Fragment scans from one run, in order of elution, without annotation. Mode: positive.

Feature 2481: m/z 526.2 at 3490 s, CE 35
m/z 509.2 intensité 6
m/z 508.3 intensité 22
m/z 507.3 intensité 18
m/z 497.3 intensité 5
m/z 489.3 intensité 4
m/z 481.6 intensité 4
m/z 480.8 intensité 4
m/z 479.6 intensité 4
m/z 446.2 intensité 3
m/z 407.2 intensité 5
m/z 354.2 intensité 5
m/z 341.3 intensité 26
m/z 340.2 intensité 100
m/z 221.1 intensité 3

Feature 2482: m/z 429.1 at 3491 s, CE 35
m/z 412.0 intensité 2
m/z 411.2 intensité 14
m/z 410.4 intensité 9
m/z 409.7 intensité 3
m/z 401.2 intensité 3
m/z 387.4 intensité 3
m/z 385.2 intensité 5
m/z 383.4 intensité 2
m/z 371.4 intensité 2
m/z 370.3 intensité 4
m/z 358.5 intensité 13
m/z 357.4 intensité 2
m/z 341.0 intensité 100
m/z 319.1 intensité 4

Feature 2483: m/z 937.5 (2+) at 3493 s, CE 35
m/z 1296.8 intensité 45
m/z 1188.5 intensité 54
m/z 1170.6 intensité 42
m/z 1152.6 intensité 24
m/z 1086.7 intensité 33
m/z 988.3 intensité 34
m/z 985.7 intensité 24
m/z 919.8 intensité 14
m/z 919.0 intensité 25
m/z 901.3 intensité 18
m/z 889.5 intensité 13
m/z 886.6 intensité 65
m/z 785.9 intensité 22
m/z 686.6 intensité 100

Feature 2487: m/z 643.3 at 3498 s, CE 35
m/z 626.4 intensité 6
m/z 625.1 intensité 100
m/z 624.3 intensité 93
m/z 623.4 intensité 9
m/z 581.3 intensité 10
m/z 580.3 intensité 42
m/z 569.4 intensité 16
m/z 563.3 intensité 6
m/z 562.3 intensité 5
m/z 557.3 intensité 6
m/z 525.3 intensité 45
m/z 524.3 intensité 9
m/z 367.1 intensité 10
m/z 219.2 intensité 6

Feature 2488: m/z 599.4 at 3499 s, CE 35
m/z 581.2 intensité 13
m/z 580.5 intensité 10
m/z 541.4 intensité 17
m/z 465.0 intensité 15
m/z 407.0 intensité 34
m/z 367.3 intensité 10
m/z 349.0 intensité 74
m/z 348.4 intensité 21
m/z 309.2 intensité 17
m/z 291.1 intensité 100
m/z 290.3 intensité 18
m/z 233.1 intensité 91
m/z 232.5 intensité 33
m/z 175.0 intensité 59

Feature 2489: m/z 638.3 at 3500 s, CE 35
m/z 621.5 intensité 25
m/z 620.3 intensité 100
m/z 619.3 intensité 43
m/z 617.9 intensité 17
m/z 602.2 intensité 19
m/z 580.4 intensité 12
m/z 579.6 intensité 18
m/z 489.5 intensité 19
m/z 449.5 intensité 15
m/z 372.3 intensité 19
m/z 347.2 intensité 13
m/z 346.3 intensité 16
m/z 345.1 intensité 13
m/z 274.4 intensité 14

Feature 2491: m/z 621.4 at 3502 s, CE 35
m/z 563.4 intensité 75
m/z 546.5 intensité 19
m/z 545.4 intensité 100
m/z 505.4 intensité 20
m/z 503.4 intensité 24
m/z 487.4 intensité 89
m/z 447.4 intensité 25
m/z 445.3 intensité 33
m/z 429.3 intensité 65
m/z 389.3 intensité 31
m/z 387.3 intensité 26
m/z 371.4 intensité 30
m/z 331.2 intensité 37
m/z 273.2 intensité 22

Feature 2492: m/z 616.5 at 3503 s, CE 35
m/z 599.2 intensité 100
m/z 598.6 intensité 10
m/z 541.3 intensité 1
m/z 464.9 intensité 3
m/z 407.0 intensité 5
m/z 348.9 intensité 9
m/z 348.2 intensité 1
m/z 309.2 intensité 1
m/z 291.0 intensité 9
m/z 233.1 intensité 8
m/z 232.4 intensité 2

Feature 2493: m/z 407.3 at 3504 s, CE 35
m/z 390.1 intensité 16
m/z 389.3 intensité 76
m/z 388.4 intensité 46
m/z 371.0 intensité 25
m/z 363.3 intensité 16
m/z 361.2 intensité 19
m/z 348.7 intensité 34
m/z 291.2 intensité 49
m/z 233.1 intensité 77
m/z 232.5 intensité 29
m/z 214.9 intensité 30
m/z 174.9 intensité 100
m/z 159.1 intensité 39
m/z 157.0 intensité 46

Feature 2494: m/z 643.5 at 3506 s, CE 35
m/z 626.6 intensité 2
m/z 625.2 intensité 16
m/z 607.1 intensité 2
m/z 600.3 intensité 20
m/z 599.2 intensité 100
m/z 525.2 intensité 2
m/z 463.3 intensité 2
m/z 407.0 intensité 3
m/z 348.8 intensité 5
m/z 335.2 intensité 2
m/z 291.3 intensité 2
m/z 276.9 intensité 3
m/z 233.0 intensité 4
m/z 219.1 intensité 2

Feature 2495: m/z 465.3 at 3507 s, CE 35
m/z 448.2 intensité 25
m/z 447.1 intensité 100
m/z 445.2 intensité 19
m/z 437.4 intensité 7
m/z 429.3 intensité 10
m/z 421.2 intensité 14
m/z 419.2 intensité 12
m/z 406.9 intensité 9
m/z 377.4 intensité 9
m/z 376.4 intensité 8
m/z 375.5 intensité 8
m/z 290.7 intensité 9
m/z 233.1 intensité 10
m/z 175.0 intensité 11

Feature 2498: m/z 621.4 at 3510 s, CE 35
m/z 603.5 intensité 21
m/z 564.5 intensité 27
m/z 563.5 intensité 100
m/z 546.4 intensité 27
m/z 545.5 intensité 53
m/z 503.4 intensité 16
m/z 487.3 intensité 55
m/z 445.3 intensité 18
m/z 429.3 intensité 46
m/z 389.4 intensité 23
m/z 387.4 intensité 16
m/z 371.3 intensité 20
m/z 331.3 intensité 26
m/z 273.1 intensité 17

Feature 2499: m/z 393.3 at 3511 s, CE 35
m/z 376.3 intensité 100
m/z 374.4 intensité 1

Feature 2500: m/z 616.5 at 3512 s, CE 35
m/z 599.3 intensité 100
m/z 598.5 intensité 22
m/z 580.6 intensité 3
m/z 541.2 intensité 2
m/z 522.8 intensité 1
m/z 465.0 intensité 3
m/z 406.8 intensité 9
m/z 349.2 intensité 4
m/z 348.6 intensité 6
m/z 291.0 intensité 11
m/z 290.1 intensité 2
m/z 233.0 intensité 9
m/z 232.1 intensité 2
m/z 230.9 intensité 1

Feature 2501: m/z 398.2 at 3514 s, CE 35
m/z 383.3 intensité 71
m/z 382.2 intensité 31
m/z 381.2 intensité 21
m/z 380.2 intensité 100
m/z 379.2 intensité 99
m/z 370.4 intensité 26
m/z 353.3 intensité 26
m/z 351.5 intensité 25
m/z 342.3 intensité 27
m/z 341.5 intensité 33
m/z 340.7 intensité 30
m/z 315.2 intensité 22
m/z 314.1 intensité 16
m/z 227.2 intensité 19

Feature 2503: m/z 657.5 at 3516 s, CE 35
m/z 639.3 intensité 11
m/z 599.2 intensité 18
m/z 522.9 intensité 16
m/z 465.1 intensité 28
m/z 407.0 intensité 72
m/z 367.4 intensité 14
m/z 349.0 intensité 84
m/z 348.2 intensité 11
m/z 309.2 intensité 13
m/z 291.1 intensité 92
m/z 290.4 intensité 30
m/z 233.2 intensité 100
m/z 232.5 intensité 35
m/z 231.0 intensité 14

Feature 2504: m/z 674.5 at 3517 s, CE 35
m/z 657.2 intensité 100
m/z 656.5 intensité 6
m/z 523.0 intensité 2
m/z 465.1 intensité 4
m/z 407.0 intensité 6
m/z 406.3 intensité 2
m/z 367.2 intensité 1
m/z 349.0 intensité 8
m/z 348.2 intensité 2
m/z 290.9 intensité 9
m/z 233.0 intensité 7
m/z 232.3 intensité 1

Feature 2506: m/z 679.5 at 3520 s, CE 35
m/z 621.5 intensité 70
m/z 604.6 intensité 28
m/z 603.5 intensité 92
m/z 563.5 intensité 23
m/z 545.4 intensité 100
m/z 505.5 intensité 23
m/z 503.4 intensité 30
m/z 487.4 intensité 74
m/z 447.4 intensité 32
m/z 445.3 intensité 23
m/z 429.3 intensité 38
m/z 389.4 intensité 26
m/z 387.3 intensité 25
m/z 331.3 intensité 25

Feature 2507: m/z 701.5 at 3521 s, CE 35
m/z 683.4 intensité 95
m/z 658.6 intensité 17
m/z 657.8 intensité 100
m/z 656.9 intensité 87
m/z 654.8 intensité 28
m/z 643.7 intensité 37
m/z 625.7 intensité 19
m/z 593.3 intensité 17
m/z 567.4 intensité 23
m/z 553.8 intensité 17
m/z 531.2 intensité 22
m/z 349.1 intensité 50
m/z 324.8 intensité 32
m/z 219.1 intensité 19

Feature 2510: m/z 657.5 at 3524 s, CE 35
m/z 639.0 intensité 35
m/z 599.4 intensité 13
m/z 523.2 intensité 13
m/z 483.1 intensité 10
m/z 465.4 intensité 10
m/z 464.7 intensité 16
m/z 407.1 intensité 44
m/z 406.4 intensité 9
m/z 367.1 intensité 19
m/z 349.0 intensité 63
m/z 348.4 intensité 28
m/z 309.1 intensité 10
m/z 291.0 intensité 93
m/z 233.0 intensité 100

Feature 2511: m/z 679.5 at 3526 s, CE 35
m/z 679.6 intensité 22
m/z 622.5 intensité 26
m/z 621.6 intensité 100
m/z 604.5 intensité 23
m/z 603.5 intensité 73
m/z 546.5 intensité 27
m/z 545.4 intensité 76
m/z 505.5 intensité 25
m/z 503.4 intensité 23
m/z 487.4 intensité 50
m/z 445.3 intensité 25
m/z 429.3 intensité 29
m/z 389.2 intensité 36
m/z 331.2 intensité 30

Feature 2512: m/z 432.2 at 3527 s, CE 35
m/z 415.1 intensité 100
m/z 413.3 intensité 2
m/z 396.9 intensité 1
m/z 343.2 intensité 1

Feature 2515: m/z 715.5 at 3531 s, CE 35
m/z 696.9 intensité 17
m/z 657.1 intensité 21
m/z 545.4 intensité 16
m/z 544.3 intensité 38
m/z 522.9 intensité 21
m/z 465.0 intensité 49
m/z 407.0 intensité 81
m/z 349.1 intensité 81
m/z 348.3 intensité 18
m/z 291.2 intensité 47
m/z 290.6 intensité 60
m/z 233.1 intensité 100
m/z 232.4 intensité 19
m/z 230.8 intensité 16

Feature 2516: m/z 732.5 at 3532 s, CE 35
m/z 715.2 intensité 100
m/z 714.6 intensité 8
m/z 657.3 intensité 2
m/z 523.0 intensité 3
m/z 522.3 intensité 1
m/z 464.9 intensité 6
m/z 406.9 intensité 8
m/z 367.3 intensité 1
m/z 348.9 intensité 9
m/z 347.1 intensité 1
m/z 291.0 intensité 10
m/z 290.3 intensité 2
m/z 233.1 intensité 6
m/z 232.4 intensité 3

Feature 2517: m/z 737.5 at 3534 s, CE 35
m/z 737.7 intensité 31
m/z 680.6 intensité 32
m/z 679.6 intensité 100
m/z 662.6 intensité 27
m/z 661.6 intensité 72
m/z 604.5 intensité 24
m/z 603.5 intensité 69
m/z 561.5 intensité 24
m/z 545.4 intensité 63
m/z 487.6 intensité 34
m/z 447.4 intensité 24
m/z 429.4 intensité 22
m/z 389.3 intensité 26
m/z 331.3 intensité 24

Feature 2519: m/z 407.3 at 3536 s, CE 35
m/z 389.6 intensité 65
m/z 388.9 intensité 46
m/z 371.4 intensité 32
m/z 351.4 intensité 22
m/z 349.2 intensité 52
m/z 348.4 intensité 44
m/z 291.2 intensité 36
m/z 284.2 intensité 29
m/z 233.1 intensité 90
m/z 232.5 intensité 36
m/z 214.8 intensité 46
m/z 174.9 intensité 100
m/z 159.0 intensité 23
m/z 157.0 intensité 74

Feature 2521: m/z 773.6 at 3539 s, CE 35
m/z 754.8 intensité 25
m/z 715.0 intensité 18
m/z 696.8 intensité 13
m/z 639.2 intensité 18
m/z 581.0 intensité 22
m/z 523.0 intensité 44
m/z 465.1 intensité 48
m/z 425.4 intensité 14
m/z 406.9 intensité 80
m/z 349.0 intensité 100
m/z 348.3 intensité 13
m/z 291.1 intensité 99
m/z 290.4 intensité 22
m/z 233.1 intensité 74

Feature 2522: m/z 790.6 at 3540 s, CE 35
m/z 773.4 intensité 100
m/z 772.7 intensité 23
m/z 715.5 intensité 2
m/z 580.8 intensité 3
m/z 522.9 intensité 7
m/z 465.1 intensité 7
m/z 407.2 intensité 6
m/z 406.3 intensité 5
m/z 367.2 intensité 1
m/z 349.1 intensité 11
m/z 348.1 intensité 1
m/z 291.1 intensité 7
m/z 290.4 intensité 2
m/z 233.0 intensité 9

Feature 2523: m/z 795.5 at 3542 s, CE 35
m/z 795.7 intensité 78
m/z 738.6 intensité 31
m/z 737.5 intensité 87
m/z 720.6 intensité 30
m/z 719.6 intensité 72
m/z 661.5 intensité 100
m/z 619.4 intensité 24
m/z 603.6 intensité 62
m/z 561.4 intensité 28
m/z 545.4 intensité 50
m/z 503.4 intensité 26
m/z 487.5 intensité 27
m/z 447.4 intensité 29
m/z 389.4 intensité 26

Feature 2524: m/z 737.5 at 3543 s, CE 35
m/z 737.8 intensité 25
m/z 679.6 intensité 70
m/z 662.7 intensité 28
m/z 661.6 intensité 86
m/z 604.6 intensité 72
m/z 603.6 intensité 92
m/z 563.6 intensité 39
m/z 561.4 intensité 24
m/z 545.4 intensité 100
m/z 503.4 intensité 32
m/z 487.5 intensité 45
m/z 447.4 intensité 50
m/z 429.3 intensité 42
m/z 389.3 intensité 66

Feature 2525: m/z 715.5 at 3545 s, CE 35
m/z 697.2 intensité 57
m/z 658.3 intensité 23
m/z 657.1 intensité 19
m/z 573.0 intensité 21
m/z 545.3 intensité 57
m/z 544.3 intensité 23
m/z 543.5 intensité 30
m/z 529.4 intensité 100
m/z 527.6 intensité 63
m/z 513.2 intensité 26
m/z 481.3 intensité 23
m/z 447.6 intensité 23
m/z 367.5 intensité 24
m/z 232.8 intensité 56

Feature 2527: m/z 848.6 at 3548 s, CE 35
m/z 831.4 intensité 100
m/z 830.8 intensité 22
m/z 639.0 intensité 2
m/z 581.3 intensité 2
m/z 580.7 intensité 3
m/z 522.9 intensité 4
m/z 465.0 intensité 6
m/z 464.0 intensité 2
m/z 407.2 intensité 7
m/z 406.4 intensité 3
m/z 349.1 intensité 5
m/z 348.3 intensité 3
m/z 291.1 intensité 8
m/z 290.5 intensité 2

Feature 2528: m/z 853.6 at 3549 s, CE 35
m/z 853.8 intensité 100
m/z 795.7 intensité 36
m/z 778.7 intensité 24
m/z 777.7 intensité 59
m/z 720.5 intensité 25
m/z 719.5 intensité 62
m/z 677.6 intensité 23
m/z 661.6 intensité 60
m/z 619.5 intensité 22
m/z 603.6 intensité 43
m/z 545.4 intensité 30
m/z 505.4 intensité 32
m/z 447.3 intensité 26
m/z 389.4 intensité 28

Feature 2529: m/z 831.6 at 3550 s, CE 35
m/z 813.2 intensité 100
m/z 809.6 intensité 33
m/z 771.7 intensité 10
m/z 729.2 intensité 20
m/z 694.1 intensité 17
m/z 683.3 intensité 14
m/z 679.7 intensité 51
m/z 662.7 intensité 30
m/z 601.9 intensité 26
m/z 581.1 intensité 26
m/z 407.0 intensité 19
m/z 390.9 intensité 12
m/z 271.1 intensité 35
m/z 233.0 intensité 17

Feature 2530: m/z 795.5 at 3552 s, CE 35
m/z 795.8 intensité 68
m/z 737.7 intensité 52
m/z 719.6 intensité 52
m/z 661.6 intensité 100
m/z 619.5 intensité 25
m/z 604.6 intensité 28
m/z 603.5 intensité 63
m/z 563.4 intensité 24
m/z 561.5 intensité 36
m/z 545.5 intensité 39
m/z 505.5 intensité 41
m/z 487.4 intensité 29
m/z 389.4 intensité 25
m/z 331.3 intensité 22

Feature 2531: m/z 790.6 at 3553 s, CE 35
m/z 774.1 intensité 1
m/z 773.2 intensité 100
m/z 737.6 intensité 1
m/z 716.2 intensité 2
m/z 639.5 intensité 1
m/z 581.3 intensité 7
m/z 541.3 intensité 2
m/z 522.8 intensité 2
m/z 483.4 intensité 6
m/z 436.9 intensité 1
m/z 407.1 intensité 15
m/z 348.8 intensité 9
m/z 347.8 intensité 5
m/z 290.9 intensité 8

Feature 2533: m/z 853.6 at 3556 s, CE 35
m/z 853.8 intensité 100
m/z 796.9 intensité 25
m/z 795.7 intensité 55
m/z 777.7 intensité 69
m/z 737.6 intensité 24
m/z 720.8 intensité 36
m/z 719.6 intensité 68
m/z 661.6 intensité 94
m/z 604.4 intensité 29
m/z 603.4 intensité 34
m/z 563.5 intensité 23
m/z 561.6 intensité 32
m/z 545.4 intensité 45
m/z 487.4 intensité 29

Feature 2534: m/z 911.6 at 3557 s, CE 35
m/z 911.7 intensité 100
m/z 836.6 intensité 22
m/z 835.6 intensité 26
m/z 778.7 intensité 24
m/z 777.7 intensité 32
m/z 737.6 intensité 13
m/z 719.6 intensité 36
m/z 677.6 intensité 11
m/z 661.6 intensité 26
m/z 619.4 intensité 13
m/z 603.6 intensité 22
m/z 505.5 intensité 17
m/z 503.5 intensité 12
m/z 447.5 intensité 16

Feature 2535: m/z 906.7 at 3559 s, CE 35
m/z 889.4 intensité 100
m/z 888.8 intensité 6
m/z 888.2 intensité 2
m/z 696.9 intensité 3
m/z 639.2 intensité 4
m/z 581.2 intensité 3
m/z 523.0 intensité 6
m/z 522.3 intensité 4
m/z 464.9 intensité 5
m/z 407.4 intensité 3
m/z 406.7 intensité 7
m/z 349.1 intensité 7
m/z 348.5 intensité 3
m/z 291.0 intensité 4

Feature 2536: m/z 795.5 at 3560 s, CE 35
m/z 795.7 intensité 100
m/z 737.7 intensité 96
m/z 719.6 intensité 100
m/z 662.7 intensité 48
m/z 661.6 intensité 76
m/z 619.5 intensité 41
m/z 604.5 intensité 43
m/z 603.6 intensité 91
m/z 561.5 intensité 46
m/z 545.5 intensité 80
m/z 503.4 intensité 52
m/z 487.5 intensité 60
m/z 445.4 intensité 44
m/z 331.3 intensité 48

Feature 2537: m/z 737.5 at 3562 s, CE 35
m/z 737.7 intensité 35
m/z 690.7 intensité 25
m/z 679.6 intensité 68
m/z 661.5 intensité 100
m/z 621.6 intensité 31
m/z 619.5 intensité 22
m/z 604.6 intensité 22
m/z 603.6 intensité 79
m/z 563.3 intensité 36
m/z 561.3 intensité 36
m/z 545.4 intensité 59
m/z 503.5 intensité 43
m/z 487.3 intensité 37
m/z 389.3 intensité 24

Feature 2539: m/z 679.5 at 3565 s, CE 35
m/z 661.5 intensité 52
m/z 622.6 intensité 43
m/z 621.5 intensité 65
m/z 603.5 intensité 86
m/z 563.4 intensité 30
m/z 561.4 intensité 53
m/z 545.5 intensité 100
m/z 503.5 intensité 49
m/z 487.4 intensité 85
m/z 447.2 intensité 29
m/z 429.3 intensité 44
m/z 389.4 intensité 30
m/z 331.3 intensité 70
m/z 273.1 intensité 28

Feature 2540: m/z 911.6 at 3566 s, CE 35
m/z 911.8 intensité 100
m/z 893.8 intensité 16
m/z 854.9 intensité 24
m/z 853.8 intensité 42
m/z 836.5 intensité 11
m/z 835.7 intensité 23
m/z 795.8 intensité 16
m/z 794.7 intensité 13
m/z 777.5 intensité 32
m/z 737.8 intensité 13
m/z 719.7 intensité 16
m/z 679.8 intensité 14
m/z 677.5 intensité 19
m/z 661.5 intensité 26

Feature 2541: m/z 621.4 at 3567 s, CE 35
m/z 603.0 intensité 28
m/z 563.5 intensité 84
m/z 546.5 intensité 36
m/z 545.5 intensité 78
m/z 506.6 intensité 18
m/z 503.4 intensité 25
m/z 488.5 intensité 28
m/z 487.4 intensité 100
m/z 445.4 intensité 37
m/z 429.3 intensité 61
m/z 389.3 intensité 50
m/z 331.1 intensité 39
m/z 329.4 intensité 35
m/z 271.3 intensité 18

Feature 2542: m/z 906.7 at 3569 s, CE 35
m/z 889.3 intensité 100
m/z 868.7 intensité 4
m/z 775.7 intensité 5
m/z 651.2 intensité 2
m/z 608.3 intensité 8
m/z 541.3 intensité 7
m/z 537.7 intensité 3
m/z 464.9 intensité 3
m/z 407.2 intensité 11
m/z 348.5 intensité 13

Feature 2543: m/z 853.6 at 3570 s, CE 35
m/z 853.9 intensité 13
m/z 853.3 intensité 20
m/z 807.6 intensité 51
m/z 806.6 intensité 100
m/z 777.7 intensité 25
m/z 748.7 intensité 16
m/z 737.6 intensité 11
m/z 719.5 intensité 30
m/z 662.7 intensité 11
m/z 661.7 intensité 12
m/z 619.9 intensité 16
m/z 505.3 intensité 13
m/z 389.4 intensité 12
m/z 331.4 intensité 10

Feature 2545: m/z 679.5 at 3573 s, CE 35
m/z 679.5 intensité 40
m/z 661.5 intensité 55
m/z 621.6 intensité 83
m/z 604.5 intensité 52
m/z 603.5 intensité 100
m/z 561.6 intensité 38
m/z 546.5 intensité 35
m/z 545.5 intensité 85
m/z 505.4 intensité 38
m/z 487.5 intensité 87
m/z 447.4 intensité 46
m/z 445.3 intensité 35
m/z 389.3 intensité 63
m/z 331.3 intensité 36

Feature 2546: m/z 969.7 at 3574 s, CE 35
m/z 969.8 intensité 100
m/z 912.9 intensité 25
m/z 911.7 intensité 58
m/z 893.7 intensité 21
m/z 836.7 intensité 15
m/z 835.8 intensité 27
m/z 777.9 intensité 24
m/z 735.5 intensité 14
m/z 719.5 intensité 19
m/z 679.7 intensité 13
m/z 661.6 intensité 25
m/z 505.5 intensité 13
m/z 503.5 intensité 12
m/z 487.3 intensité 9

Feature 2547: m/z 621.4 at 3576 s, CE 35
m/z 603.3 intensité 26
m/z 564.6 intensité 21
m/z 563.4 intensité 100
m/z 546.4 intensité 25
m/z 545.4 intensité 93
m/z 505.2 intensité 41
m/z 487.4 intensité 87
m/z 445.4 intensité 48
m/z 429.4 intensité 58
m/z 389.5 intensité 44
m/z 387.5 intensité 19
m/z 371.3 intensité 28
m/z 331.1 intensité 31
m/z 273.2 intensité 18

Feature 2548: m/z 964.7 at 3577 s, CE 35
m/z 947.3 intensité 100
m/z 505.8 intensité 5
m/z 483.5 intensité 5
m/z 464.5 intensité 4
m/z 407.0 intensité 2
m/z 347.2 intensité 2
m/z 291.0 intensité 6

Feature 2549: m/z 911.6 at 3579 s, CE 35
m/z 912.0 intensité 70
m/z 865.9 intensité 32
m/z 864.8 intensité 100
m/z 835.7 intensité 24
m/z 806.7 intensité 9
m/z 794.5 intensité 10
m/z 777.8 intensité 14
m/z 720.7 intensité 12
m/z 719.6 intensité 19
m/z 662.5 intensité 17
m/z 661.4 intensité 26
m/z 619.5 intensité 11
m/z 603.7 intensité 25
m/z 447.8 intensité 13

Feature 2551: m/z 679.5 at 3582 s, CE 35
m/z 661.2 intensité 28
m/z 622.6 intensité 26
m/z 621.5 intensité 100
m/z 604.6 intensité 26
m/z 603.5 intensité 38
m/z 563.4 intensité 50
m/z 546.4 intensité 34
m/z 545.3 intensité 72
m/z 503.5 intensité 49
m/z 487.3 intensité 91
m/z 445.5 intensité 60
m/z 429.4 intensité 43
m/z 371.3 intensité 27
m/z 331.2 intensité 27

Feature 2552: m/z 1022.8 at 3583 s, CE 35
m/z 1005.5 intensité 100
m/z 977.8 intensité 24
m/z 935.9 intensité 9
m/z 836.2 intensité 20
m/z 812.9 intensité 26
m/z 599.6 intensité 8
m/z 580.5 intensité 14
m/z 523.3 intensité 5
m/z 521.7 intensité 17
m/z 407.3 intensité 12
m/z 349.2 intensité 17

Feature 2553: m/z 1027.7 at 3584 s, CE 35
m/z 1027.9 intensité 100
m/z 970.4 intensité 33
m/z 969.6 intensité 33
m/z 951.6 intensité 25
m/z 893.5 intensité 20
m/z 835.8 intensité 35
m/z 777.7 intensité 28
m/z 737.9 intensité 29
m/z 736.2 intensité 18
m/z 679.7 intensité 16
m/z 677.8 intensité 21
m/z 603.8 intensité 25
m/z 563.7 intensité 19
m/z 447.2 intensité 16

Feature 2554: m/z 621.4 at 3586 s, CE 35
m/z 621.7 intensité 23
m/z 603.5 intensité 49
m/z 564.5 intensité 27
m/z 563.5 intensité 100
m/z 545.4 intensité 55
m/z 487.5 intensité 42
m/z 445.5 intensité 29
m/z 429.4 intensité 32
m/z 389.4 intensité 46
m/z 387.4 intensité 22
m/z 371.5 intensité 15
m/z 332.4 intensité 14
m/z 331.3 intensité 33
m/z 273.1 intensité 23

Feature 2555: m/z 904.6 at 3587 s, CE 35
m/z 831.8 intensité 92
m/z 795.4 intensité 33
m/z 661.7 intensité 28
m/z 639.3 intensité 100
m/z 568.6 intensité 46
m/z 567.7 intensité 27

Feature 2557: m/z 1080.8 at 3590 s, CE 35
m/z 1063.4 intensité 100
m/z 812.9 intensité 49
m/z 680.7 intensité 26
m/z 465.2 intensité 23

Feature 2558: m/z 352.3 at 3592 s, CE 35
m/z 328.8 intensité 55
m/z 325.5 intensité 1
m/z 324.5 intensité 2
m/z 311.2 intensité 100
m/z 301.3 intensité 1
m/z 294.3 intensité 2
m/z 282.0 intensité 2
m/z 244.9 intensité 1
m/z 127.0 intensité 7
m/z 114.9 intensité 1
m/z 110.9 intensité 2

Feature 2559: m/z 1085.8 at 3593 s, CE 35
m/z 1085.9 intensité 100
m/z 967.6 intensité 9
m/z 952.9 intensité 13
m/z 951.7 intensité 24
m/z 895.1 intensité 11
m/z 893.8 intensité 15
m/z 836.8 intensité 9
m/z 835.7 intensité 26
m/z 793.3 intensité 9
m/z 778.6 intensité 16
m/z 777.5 intensité 30
m/z 735.6 intensité 13
m/z 719.8 intensité 9
m/z 387.4 intensité 9

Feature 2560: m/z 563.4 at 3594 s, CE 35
m/z 545.7 intensité 41
m/z 505.4 intensité 73
m/z 488.5 intensité 22
m/z 487.7 intensité 53
m/z 445.7 intensité 33
m/z 429.4 intensité 100
m/z 401.2 intensité 29
m/z 395.0 intensité 18
m/z 393.3 intensité 53
m/z 388.5 intensité 42
m/z 356.4 intensité 44
m/z 353.4 intensité 26
m/z 313.4 intensité 56
m/z 255.6 intensité 20

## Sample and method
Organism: Homo sapiens
MS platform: Thermo LTQ XL
Treatment: exercise on treadmill
Method: gel loaded with 2ug_Protein
Fraction: gel slice F
Material: sweat
Sample: chromatography: Reversed phase; Easy-Spray PepMap 50µm x 150µm, 100Å, 2µm
Project: The in-gel proteomic characterization of exercise-induced sweat - (part III)
